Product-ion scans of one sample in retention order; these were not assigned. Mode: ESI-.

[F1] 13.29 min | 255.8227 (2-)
Strong: 219.845

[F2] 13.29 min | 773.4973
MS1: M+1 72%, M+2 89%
Strong: 125.872 / 141.868 / 142.875 | Weak: 98.896 / 103.919 / 147.926 / 149.905 / 157.863 / 159.879 / 175.921 / 330.771 / 423.006 / 503.291 / 773.497

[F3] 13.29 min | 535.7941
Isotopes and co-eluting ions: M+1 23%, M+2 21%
Strong: 99.924 / 199.851 / 215.922 / 215.949 / 329.787 / 351.830 | Weak: 146.938 / 162.934 / 205.050 / 278.033 / 285.798 / 321.871 / 403.787 / 405.804

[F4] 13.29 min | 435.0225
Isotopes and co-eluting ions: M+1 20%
Strong: 435.023 | Weak: 215.906 / 215.932 / 307.001 / 327.007 / 347.015 / 354.981 / 367.022 / 374.991 / 394.993 / 415.021

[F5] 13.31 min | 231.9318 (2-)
Strong: 99.925 / 100.933 / 115.920 / 116.928 / 127.869 / 129.936 / 142.944 / 143.951 / 144.923 / 175.942 / 186.934 / 187.942 | Weak: 84.938 / 147.946

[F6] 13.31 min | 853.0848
Strong: 60.944 / 301.703 / 702.140 / 853.092 | Weak: 60.941 / 100.138 / 197.193 / 377.768 / 496.149 / 592.626 / 634.608 / 796.074

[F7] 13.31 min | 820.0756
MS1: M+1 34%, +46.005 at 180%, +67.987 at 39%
Strong: 217.485 / 217.510 / 820.077 | Weak: 60.648 / 73.243 / 76.058 / 94.597 / 120.594 / 238.550 / 301.667 / 533.830

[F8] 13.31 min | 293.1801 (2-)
Strong: 96.959 / 293.180 | Weak: 60.943 / 193.160 / 244.985 / 252.987 / 272.995 / 301.655

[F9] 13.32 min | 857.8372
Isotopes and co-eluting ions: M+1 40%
Strong: 60.939 / 61.976 / 152.997 / 245.901 / 701.682 / 857.839

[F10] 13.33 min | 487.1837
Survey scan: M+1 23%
Strong: 73.040 / 215.051 / 259.107 / 487.184 | Weak: 60.946 / 85.040 / 173.058 / 215.025 / 301.116 / 426.989 / 447.007

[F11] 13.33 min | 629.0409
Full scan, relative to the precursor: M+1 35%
Strong: 629.039 | Weak: 64.045 / 219.101 / 220.859 / 400.984 / 469.305 / 552.703 / 578.332 / 609.032

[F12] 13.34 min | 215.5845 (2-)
Strong: 125.872 | Weak: 126.881 / 128.996 / 157.862 / 159.043 / 166.992 / 170.871 / 182.860 / 194.988 / 195.007 / 219.074

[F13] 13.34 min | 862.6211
Strong: 117.079 / 213.014 / 219.072 / 219.096 / 367.020 / 409.191 / 510.607 / 673.376 / 811.918

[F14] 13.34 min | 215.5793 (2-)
Strong: 125.872 / 157.863 | Weak: 126.880 / 159.042 / 166.992 / 170.870 / 182.859 / 194.987 / 219.085

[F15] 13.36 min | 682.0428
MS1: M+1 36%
Strong: 213.015 / 453.034 / 682.044 | Weak: 143.011 / 229.009 / 239.012 / 650.055

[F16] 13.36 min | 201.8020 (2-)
Strong: 164.836 / 166.833 / 201.802 | Weak: 159.893

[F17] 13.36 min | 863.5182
Strong: 60.939 / 60.942 / 118.091 / 173.054 / 213.015 / 435.027 / 695.728 / 701.863

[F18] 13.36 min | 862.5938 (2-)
Strong: 60.943 / 87.381 / 101.671 / 213.015 / 249.184 / 291.295 / 351.620 / 367.013 / 374.722 / 435.020 / 457.758 / 701.949

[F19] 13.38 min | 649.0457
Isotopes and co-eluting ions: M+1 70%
Strong: 649.046 | Weak: 60.943 / 213.014 / 237.223 / 327.007 / 347.012 / 349.349 / 366.372 / 387.027 / 392.392 / 435.023 / 478.785 / 501.018 / 580.046

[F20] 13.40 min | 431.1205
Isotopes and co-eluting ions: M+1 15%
Strong: 173.058 / 199.038 / 231.075 | Weak: 57.008 / 60.908 / 171.057 / 215.124 / 215.150 / 231.011 / 350.990 / 390.993 / 411.002

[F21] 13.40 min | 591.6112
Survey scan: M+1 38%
Strong: 591.611 | Weak: 60.943 / 115.923 / 160.842 / 162.204 / 210.184 / 541.354

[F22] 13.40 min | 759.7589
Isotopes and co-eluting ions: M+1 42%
Strong: 60.939 / 759.760 | Weak: 55.957 / 74.984 / 166.823 / 702.533

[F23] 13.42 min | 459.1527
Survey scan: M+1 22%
Strong: 245.091 / 459.152 | Weak: 218.987

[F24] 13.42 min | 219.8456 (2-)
Strong: 219.845 | Weak: 60.941 / 129.867 / 143.898 / 158.885 / 159.893 / 160.842 / 184.876 / 201.835 / 201.879 / 202.887 / 237.857

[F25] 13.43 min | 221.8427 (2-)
Strong: 221.842 | Weak: 121.028 / 145.898 / 154.992 / 161.894 / 162.839 / 176.837 / 186.873 / 203.832 / 203.876 / 204.883 / 218.909 / 219.845

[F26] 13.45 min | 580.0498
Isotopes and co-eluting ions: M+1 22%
Strong: 580.050 | Weak: 218.118 / 367.035 / 411.711 / 471.029 / 491.049 / 559.031 / 560.044

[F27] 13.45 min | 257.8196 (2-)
Strong: 219.845 / 221.842

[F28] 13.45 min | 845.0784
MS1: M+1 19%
Strong: 219.001 / 729.055 / 845.076 | Weak: 74.026 / 152.921

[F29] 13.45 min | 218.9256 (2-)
Strong: 160.842 / 170.987 / 174.989 / 178.992 / 198.982 / 198.997 / 201.835 | Weak: 60.941 / 61.987 / 132.990 / 158.893 / 175.037 / 184.876 / 190.992

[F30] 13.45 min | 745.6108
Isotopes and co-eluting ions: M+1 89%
Strong: 60.939 / 65.948 / 91.945 / 237.176 / 281.250 / 282.252 / 298.272 / 701.911 / 702.047

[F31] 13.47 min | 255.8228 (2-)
Strong: 219.845

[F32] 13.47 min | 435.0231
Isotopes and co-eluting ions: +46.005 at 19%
Strong: 435.024 | Weak: 60.941 / 184.024 / 215.906 / 215.943 / 215.973 / 233.007 / 327.006 / 341.777 / 347.011 / 367.019 / 374.993 / 395.004 / 415.018

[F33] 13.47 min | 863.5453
Strong: 60.942 / 104.099 / 213.015 / 435.024 / 839.205

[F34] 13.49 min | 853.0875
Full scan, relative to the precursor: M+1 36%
Strong: 60.601 / 218.659 / 218.685 / 853.091 | Weak: 61.431 / 90.278 / 96.641 / 459.482 / 467.430

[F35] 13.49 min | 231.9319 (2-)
Strong: 84.938 / 99.925 / 100.933 / 115.920 / 116.928 / 127.870 / 129.936 / 142.944 / 143.952 / 175.941 / 186.934 / 187.942 | Weak: 113.941 / 144.923

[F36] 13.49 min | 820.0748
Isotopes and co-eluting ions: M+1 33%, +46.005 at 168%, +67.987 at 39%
Strong: 60.944 / 820.075 | Weak: 63.939 / 89.981 / 128.840 / 171.153 / 702.171

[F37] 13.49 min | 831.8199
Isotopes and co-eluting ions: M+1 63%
Strong: 831.822 | Weak: 59.071 / 168.938 / 182.062 / 434.466 / 697.463 / 813.810

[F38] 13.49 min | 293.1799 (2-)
Strong: 96.959 / 293.180 | Weak: 217.487 / 244.984 / 252.987 / 272.997

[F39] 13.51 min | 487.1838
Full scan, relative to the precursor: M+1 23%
Strong: 73.040 / 259.107 / 487.184 | Weak: 60.948 / 85.040 / 173.058 / 215.029 / 215.055

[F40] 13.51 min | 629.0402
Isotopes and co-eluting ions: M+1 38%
Strong: 629.039 | Weak: 60.942 / 60.945 / 66.891 / 108.008 / 152.817 / 347.011 / 353.178 / 356.128 / 359.140 / 455.018 / 609.032

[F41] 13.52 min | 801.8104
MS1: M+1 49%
Strong: 801.809 | Weak: 219.094 / 257.948 / 551.647

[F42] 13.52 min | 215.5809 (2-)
Strong: 125.872 | Weak: 60.942 / 60.945 / 122.893 / 126.880 / 128.995 / 153.128 / 157.863 / 166.992 / 170.871 / 182.859 / 194.987 / 195.006

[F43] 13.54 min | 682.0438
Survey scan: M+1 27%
Strong: 213.015 / 453.034 / 682.044 | Weak: 60.942 / 143.011 / 229.010 / 650.055

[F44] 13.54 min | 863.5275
Strong: 60.942 / 60.945 / 177.979 / 187.150 / 213.014 / 301.078 / 340.030 / 703.151

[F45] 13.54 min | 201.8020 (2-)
Strong: 164.836 / 166.833 / 201.802 | Weak: 159.893

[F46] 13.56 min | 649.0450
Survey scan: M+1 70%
Strong: 649.046 | Weak: 60.895 / 213.015 / 215.165 / 215.191 / 301.700 / 347.012 / 367.017 / 387.025 / 392.392 / 435.023 / 521.016 / 580.051 / 629.038

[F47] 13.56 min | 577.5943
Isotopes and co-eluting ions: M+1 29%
Strong: 215.175 / 577.595 | Weak: 60.895 / 60.941 / 60.944 / 215.142 / 215.208 / 301.717 / 323.089

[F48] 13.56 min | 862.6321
Strong: 60.942 / 60.945 / 213.014 / 249.889 / 267.037 / 301.703 / 702.261 | Weak: 98.964

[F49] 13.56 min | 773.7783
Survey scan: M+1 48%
Strong: 217.075 / 773.779 | Weak: 158.980 / 268.238 / 453.152 / 504.817

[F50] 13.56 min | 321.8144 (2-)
Strong: 162.839 | Weak: 96.959 / 99.925 / 134.894 / 136.891 / 155.865 / 160.842 / 217.059 / 217.086 / 225.799 / 227.796 / 243.809 / 245.807 / 301.807

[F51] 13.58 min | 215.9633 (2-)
Strong: 125.872 / 157.863 | Weak: 61.987 / 126.880 / 172.992 / 219.077

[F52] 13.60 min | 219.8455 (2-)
Strong: 219.846 | Weak: 60.784 / 129.867 / 143.898 / 158.886 / 159.894 / 160.842 / 184.876 / 201.835 / 201.880 / 202.887 / 215.750 / 215.776

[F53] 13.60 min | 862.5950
Strong: 63.991 / 153.955 / 182.159 / 213.015 / 218.914 / 218.941

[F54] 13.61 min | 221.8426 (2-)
Strong: 221.843 | Weak: 60.942 / 99.925 / 121.029 / 154.992 / 161.894 / 162.839 / 176.837 / 176.905 / 186.873 / 203.831 / 203.876 / 204.883 / 219.844

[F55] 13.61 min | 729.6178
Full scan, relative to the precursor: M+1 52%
Strong: 55.971 / 60.937 / 60.940 / 119.904 / 702.018

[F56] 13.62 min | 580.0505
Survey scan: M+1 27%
Strong: 580.050 | Weak: 50.012 / 55.893 / 202.952 / 218.118 / 254.026 / 367.035 / 374.246 / 466.069 / 491.044 / 507.374 / 559.035 / 559.757 / 560.033

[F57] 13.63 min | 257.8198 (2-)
Strong: 219.846 / 221.842

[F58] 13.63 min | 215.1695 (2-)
Strong: 125.872 / 157.863 / 166.992 / 182.859 / 194.988 | Weak: 116.995 / 126.880 / 128.995 / 153.128 / 159.042 / 167.008 / 195.006 / 197.119 / 219.107

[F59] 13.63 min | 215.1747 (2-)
Strong: 125.873 / 166.992 / 182.859 / 194.988 | Weak: 60.941 / 122.893 / 126.880 / 128.995 / 153.128 / 157.862 / 159.042 / 186.898 / 195.007 / 197.119

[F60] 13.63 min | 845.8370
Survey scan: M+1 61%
Strong: 60.937 / 60.940 / 248.803 / 513.499 / 827.842 / 845.830 | Weak: 59.057 / 154.935 / 331.010

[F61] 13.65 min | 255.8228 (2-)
Strong: 219.846

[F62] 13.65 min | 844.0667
Strong: 60.943 / 231.791 / 702.116 / 844.058

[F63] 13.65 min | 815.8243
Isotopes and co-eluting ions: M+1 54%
Strong: 215.938 / 815.827 | Weak: 64.026 / 122.921 / 189.031

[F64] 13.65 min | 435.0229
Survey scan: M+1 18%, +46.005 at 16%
Strong: 435.024 | Weak: 60.941 / 60.945 / 95.130 / 213.199 / 233.007 / 301.708 / 306.999 / 327.005 / 347.011 / 354.992 / 374.991 / 395.002 / 415.022

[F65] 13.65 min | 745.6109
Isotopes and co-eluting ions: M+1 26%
Strong: 60.938 / 60.941 / 110.084 / 237.081 / 257.258 / 281.249 / 282.252 / 574.374 / 721.022

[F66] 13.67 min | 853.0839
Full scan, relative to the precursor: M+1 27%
Strong: 60.943 / 701.713 / 853.096 | Weak: 89.017 / 96.951 / 144.971 / 213.016 / 253.721 / 317.719 / 600.367 / 645.522 / 649.578

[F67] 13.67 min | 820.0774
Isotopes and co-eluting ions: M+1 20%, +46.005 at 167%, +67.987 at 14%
Strong: 60.947 / 60.951 / 710.502 / 820.076 | Weak: 94.924 / 170.022 / 200.846 / 488.099 / 509.743

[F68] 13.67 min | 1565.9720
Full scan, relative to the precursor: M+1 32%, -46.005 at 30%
Strong: 122.513 / 212.793 / 562.173 / 708.980 / 1288.433

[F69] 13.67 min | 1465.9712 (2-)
Strong: 195.673 / 279.234 / 305.132 / 310.990 / 709.043 / 726.081 / 789.146

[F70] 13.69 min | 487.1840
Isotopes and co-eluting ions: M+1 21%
Strong: 73.040 / 259.107 / 487.183 | Weak: 60.942 / 85.040 / 173.058 / 426.990

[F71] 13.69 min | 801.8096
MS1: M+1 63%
Strong: 215.041 / 801.810 | Weak: 60.946 / 223.227 / 309.711 / 336.207 / 394.845

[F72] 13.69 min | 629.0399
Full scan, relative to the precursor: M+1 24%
Strong: 629.039 | Weak: 219.103 / 364.702 / 407.212 / 472.034 / 609.026

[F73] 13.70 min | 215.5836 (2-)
Strong: 125.872 / 157.862 | Weak: 60.943 / 116.995 / 126.881 / 128.995 / 153.128 / 159.043 / 166.993 / 182.860 / 194.988 / 195.006

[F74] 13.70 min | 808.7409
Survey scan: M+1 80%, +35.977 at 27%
Strong: 60.940 / 75.008 / 100.039 / 118.050 / 130.050 / 498.417 / 571.729 / 701.758 / 720.348 | Weak: 56.967 / 621.924

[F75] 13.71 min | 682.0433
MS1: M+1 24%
Strong: 213.014 / 453.034 / 682.044 | Weak: 143.011 / 229.008 / 650.052

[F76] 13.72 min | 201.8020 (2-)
Strong: 164.836 / 166.833 / 201.802 | Weak: 159.893

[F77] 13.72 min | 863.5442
Strong: 78.962 / 213.014 / 257.712 / 301.704 / 435.022 / 774.833

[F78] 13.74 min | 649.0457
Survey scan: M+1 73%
Strong: 649.046 | Weak: 60.939 / 60.942 / 213.015 / 275.058 / 347.013 / 367.017 / 387.024 / 435.023 / 521.022 / 580.051 / 629.040

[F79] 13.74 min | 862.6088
Strong: 215.068 | Weak: 60.940 / 89.869 / 96.071 / 213.014 / 391.249 / 467.887

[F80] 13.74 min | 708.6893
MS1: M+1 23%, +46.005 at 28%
Strong: 60.948 / 80.544 / 88.294 / 91.098 / 113.331

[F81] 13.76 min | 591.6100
Strong: 215.972 / 591.611 | Weak: 51.858 / 60.760 / 64.105 / 65.321 / 82.468 / 128.422 / 158.443 / 335.465

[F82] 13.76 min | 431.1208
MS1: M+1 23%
Strong: 173.058 / 199.038 / 231.075 | Weak: 60.942 / 171.056 / 231.008 / 390.993 / 411.004 / 431.117

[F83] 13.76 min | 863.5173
Strong: 60.942 / 94.074 / 153.137 / 213.014 / 285.856 / 409.306 / 416.277 / 427.877 / 572.973 / 653.880 / 724.004

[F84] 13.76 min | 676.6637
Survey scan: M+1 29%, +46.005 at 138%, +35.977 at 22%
Strong: 60.940 / 237.223 / 263.238 / 301.705 / 377.380 / 420.421 / 676.664 | Weak: 60.937 / 67.074 / 225.195 / 394.405

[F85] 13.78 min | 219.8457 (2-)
Strong: 219.846 | Weak: 129.866 / 143.898 / 159.893 / 160.842 / 184.876 / 201.835 / 201.880 / 202.887

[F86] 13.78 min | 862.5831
Strong: 215.761 | Weak: 78.965 / 213.015 / 213.889 / 374.059 / 382.004 / 543.137 / 639.158

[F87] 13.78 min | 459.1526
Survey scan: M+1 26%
Strong: 245.091 / 459.152 | Weak: 218.928

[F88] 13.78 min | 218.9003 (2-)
Strong: 160.841 / 170.987 / 174.989 / 178.994 / 190.992 / 198.981 / 199.000 | Weak: 61.987 / 132.990 / 154.992 / 158.893 / 175.037 / 201.835 / 201.879

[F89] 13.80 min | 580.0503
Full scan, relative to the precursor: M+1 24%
Strong: 580.050 | Weak: 162.839 / 185.964 / 218.120 / 367.035 / 428.915 / 458.159 / 491.048 / 540.043 / 559.037 / 560.044

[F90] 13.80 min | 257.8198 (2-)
Strong: 219.846 / 221.842

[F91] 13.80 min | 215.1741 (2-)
Strong: 125.873 / 157.863 / 182.859 / 194.987 | Weak: 116.995 / 126.880 / 128.995 / 153.128 / 159.042 / 166.992 / 171.102 / 195.007 / 197.118 / 219.105

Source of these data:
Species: Danio rerio
Mass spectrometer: Thermo Q Exactive HF-X Orbitrap
Sample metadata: method: reversed phase C18, positive/negative switching, lipidomics; genotype: wild type; material: muscle; time: 4 weeks; chromatography: Reversed phase; ACQUITY UPLC BEH C18 (100 x 2.1mm,1.7um)
Dataset: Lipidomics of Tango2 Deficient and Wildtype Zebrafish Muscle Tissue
